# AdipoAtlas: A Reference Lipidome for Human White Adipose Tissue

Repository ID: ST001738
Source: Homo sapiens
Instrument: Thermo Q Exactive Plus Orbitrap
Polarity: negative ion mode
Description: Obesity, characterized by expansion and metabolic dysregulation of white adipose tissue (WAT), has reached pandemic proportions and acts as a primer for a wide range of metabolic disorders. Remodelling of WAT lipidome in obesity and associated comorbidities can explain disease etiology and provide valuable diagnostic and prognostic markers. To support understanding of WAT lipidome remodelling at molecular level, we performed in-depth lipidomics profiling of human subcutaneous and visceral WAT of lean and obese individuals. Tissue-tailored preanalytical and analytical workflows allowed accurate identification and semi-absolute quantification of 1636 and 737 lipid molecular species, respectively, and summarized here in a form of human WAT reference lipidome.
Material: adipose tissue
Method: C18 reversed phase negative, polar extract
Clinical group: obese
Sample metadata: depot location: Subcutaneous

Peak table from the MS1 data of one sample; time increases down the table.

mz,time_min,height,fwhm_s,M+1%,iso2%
427.858,0.74,3.8e4,13,-,-
146.961,0.75,1.3e5,22,-,-
160.976,0.75,4.7e4,21,-,-
291.884,0.75,4.7e4,20,-,-
213.873,0.76,4.3e4,19,-,-
217.865,0.77,4.0e5,20,-,-
125.873,0.77,2.7e5,21,-,-
127.870,0.77,1.7e5,19,-,-
189.871,0.77,6.2e4,17,-,-
198.803,0.77,3.7e4,3,-,-
187.873,0.78,8.0e4,20,-,-
288.937,0.78,4.5e4,16,-,-
456.861,0.79,1.3e5,17,-,-
219.862,0.79,7.6e4,20,-,-
371.901,0.79,6.4e4,18,-,-
222.985,0.79,5.3e4,19,-,-
359.871,0.79,4.5e4,16,-,-
176.962,0.79,6.3e4,18,-,-
178.949,0.79,5.4e4,18,-,-
378.845,0.79,3.7e4,16,-,-
164.927,0.81,9.9e4,15,-,-
242.943,0.82,3.0e5,16,-,-
372.901,0.82,4.7e4,12,-,-
134.866,0.83,3.7e5,4,-,-
304.914,0.83,1.0e5,17,-,-
322.887,0.83,5.4e4,18,-,-
285.909,0.84,6.6e4,6,-,-
175.959,0.85,7.7e4,19,-,-
191.946,0.85,4.7e4,15,-,-
112.986,0.85,8.4e5,17,-,-
256.955,0.85,4.6e5,4,-,-
229.874,0.85,2.3e5,5,-,-
228.960,0.85,2.1e5,4,-,-
210.950,0.85,9.2e4,4,-,-
231.871,0.85,7.0e4,5,-,-
275.880,0.85,6.0e4,4,-,-
288.927,0.85,5.3e4,4,-,-
159.979,0.85,4.5e4,17,-,-
257.914,0.85,4.4e4,5,-,-
272.883,0.85,4.3e4,3,-,-
116.928,0.86,8.7e5,16,-,-
172.958,0.86,2.3e5,6,-,-
219.845,0.86,9.1e4,5,-,-
232.925,0.86,7.6e4,6,-,-
221.842,0.86,5.9e4,6,-,-
265.851,0.86,5.4e4,4,-,-
218.963,0.86,4.2e4,6,-,-
310.931,0.87,1.8e5,12,-,-
167.837,0.87,4.7e4,3,-,-
267.848,0.87,4.3e4,4,-,-
384.862,0.88,3.0e5,3,-,-
207.837,0.88,2.0e5,4,-,-
205.840,0.88,1.9e5,4,-,-
462.878,0.88,1.8e5,3,-,-
378.918,0.88,1.8e5,3,-,-
316.874,0.88,1.7e5,3,-,-
446.906,0.88,1.5e5,2,-,-
530.866,0.88,1.5e5,3,-,-
514.893,0.88,1.3e5,3,-,-
598.853,0.88,1.1e5,2,-,-
582.881,0.88,1.0e5,2,-,-
452.849,0.88,8.8e4,2,-,-
588.824,0.88,7.3e4,2,-,-
209.834,0.88,7.0e4,4,-,-
386.858,0.88,6.8e4,3,-,-
650.868,0.88,6.6e4,2,-,-
520.837,0.88,5.9e4,2,-,-
734.828,0.88,5.4e4,2,-,-
656.812,0.88,5.3e4,2,-,-
365.888,0.88,5.2e4,2,-,-
395.894,0.88,5.0e4,3,-,-
368.890,0.88,4.8e4,3,-,-
572.852,0.88,4.4e4,2,-,-
318.871,0.88,3.8e4,4,-,-
300.902,0.88,3.7e4,5,-,-
160.842,0.89,5.8e5,4,-,-
162.839,0.89,5.4e5,5,-,-
170.871,0.89,4.0e5,22,-,-
126.881,0.89,3.5e5,8,-,-
172.868,0.89,2.3e5,23,-,-
128.878,0.89,2.2e5,9,-,-
164.836,0.89,1.7e5,4,-,-
666.841,0.89,6.6e4,3,-,-
170.833,0.89,5.3e4,5,-,-
374.833,0.89,4.7e4,3,-,-
174.865,0.89,4.4e4,6,-,-
130.875,0.90,4.0e4,4,-,-
830.761,0.92,3.9e4,5,-,-
138.860,0.92,1.6e5,8,-,-
136.863,0.93,9.0e5,16,-,-
176.817,0.93,6.0e5,12,-,-
136.862,0.93,2.7e5,14,-,-
163.897,0.93,1.1e5,6,-,-
167.871,0.93,5.8e4,5,-,-
705.815,0.93,4.1e4,3,-,-
133.910,0.93,3.8e4,5,-,-
178.815,0.94,7.9e5,11,-,-
628.795,0.94,8.9e4,8,-,-
884.812,0.94,6.6e4,9,83,-
1044.751,0.94,6.0e4,7,-,-
841.788,0.94,5.7e4,4,-,-
764.770,0.94,4.9e4,6,-,-
832.758,0.94,4.6e4,4,-,-
812.809,0.94,4.3e4,8,-,-
738.808,0.94,3.9e4,5,67,-
156.963,0.95,9.8e5,5,-,-
146.966,0.95,2.5e5,8,-,-
157.872,0.95,1.5e5,6,-,-
121.944,0.95,1.5e5,4,-,-
182.810,0.95,9.8e4,11,-,-
908.777,0.95,9.1e4,7,-,-
158.959,0.95,9.0e4,5,-,-
626.798,0.95,8.4e4,6,-,-
119.907,0.95,8.3e4,7,-,-
165.894,0.95,8.0e4,6,-,-
783.831,0.95,7.4e4,9,-,-
595.859,0.95,7.1e4,6,-,-
270.751,0.95,7.0e4,4,-,-
851.819,0.95,6.1e4,9,-,-
880.796,0.95,6.0e4,10,-,-
383.178,0.95,5.3e4,7,-,-
215.033,0.95,5.3e4,4,-,-
914.790,0.95,4.6e4,5,-,-
164.039,0.95,4.2e4,7,-,-
947.784,0.95,4.0e4,4,-,-
464.878,0.95,3.9e4,4,-,-
268.753,0.95,3.8e4,4,-,-
134.866,0.96,1.1e6,10,-,-
296.890,0.96,9.3e5,4,3,54
228.903,0.96,5.6e5,3,-,-
119.947,0.96,4.5e5,5,-,-
224.803,0.96,4.0e5,6,-,-
230.900,0.96,3.8e5,4,-,-
226.801,0.96,1.9e5,6,-,-
286.861,0.96,1.9e5,4,-,-
638.824,0.96,1.8e5,7,-,-
323.909,0.96,1.5e5,4,-,-
772.802,0.96,1.3e5,7,29,77
706.812,0.96,1.3e5,7,-,-
560.808,0.96,8.7e4,7,-,-
1054.781,0.96,8.3e4,10,-,-
110.976,0.96,8.3e4,6,-,-
160.915,0.96,8.1e4,4,-,-
424.833,0.96,7.9e4,4,-,-
218.874,0.96,7.5e4,3,-,-
140.968,0.96,7.3e4,5,-,-
166.964,0.96,6.6e4,4,-,-
356.846,0.96,6.6e4,4,-,-
842.787,0.96,6.6e4,6,-,-
290.855,0.96,6.1e4,3,-,-
762.773,0.96,5.3e4,6,-,-
811.810,0.96,5.0e4,7,-,-
807.794,0.96,4.5e4,5,-,-
393.893,0.96,4.5e4,4,-,-
436.859,0.96,4.4e4,3,-,-
875.781,0.96,4.3e4,5,-,-
214.894,0.96,3.9e4,4,-,-
129.976,0.97,1.2e6,5,-,-
170.944,0.97,8.8e5,5,-,-
364.877,0.97,5.3e5,4,-,-
432.865,0.97,4.6e5,5,-,-
568.840,0.97,3.7e5,6,-,-
366.875,0.97,3.6e5,4,-,-
502.849,0.97,3.3e5,4,-,-
434.862,0.97,3.2e5,4,-,-
172.941,0.97,3.0e5,4,-,-
704.815,0.97,2.2e5,6,-,-
148.904,0.97,1.8e5,5,-,-
146.906,0.97,1.6e5,5,-,-
288.858,0.97,1.5e5,4,-,-
537.900,0.97,1.5e5,5,-,-
391.897,0.97,1.2e5,4,-,-
220.907,0.97,1.1e5,6,-,-
492.821,0.97,1.0e5,6,-,-
840.789,0.97,1.0e5,7,-,-
490.824,0.97,9.4e4,6,-,-
459.884,0.97,9.2e4,4,-,-
354.849,0.97,8.6e4,4,-,-
422.836,0.97,8.6e4,4,-,-
232.897,0.97,8.0e4,4,-,-
222.765,0.97,8.0e4,7,-,-
255.922,0.97,7.7e4,3,-,-
220.871,0.97,7.7e4,4,-,-
976.764,0.97,7.2e4,11,-,-
696.783,0.97,7.2e4,6,-,-
101.981,0.97,7.2e4,5,-,-
224.763,0.97,7.0e4,7,-,-
694.786,0.97,6.9e4,8,-,-
124.991,0.97,6.3e4,7,-,-
744.821,0.97,6.2e4,5,-,-
368.872,0.97,6.1e4,3,-,-
154.996,0.97,5.7e4,6,-,-
325.906,0.97,5.6e4,4,-,-
1020.786,0.97,5.4e4,6,-,-
504.846,0.97,4.7e4,5,-,-
900.745,0.97,4.6e4,6,-,-
494.818,0.97,4.6e4,4,-,-
948.784,0.97,4.4e4,4,-,-
1046.749,0.97,4.3e4,6,-,-
201.822,0.97,3.9e4,6,-,-
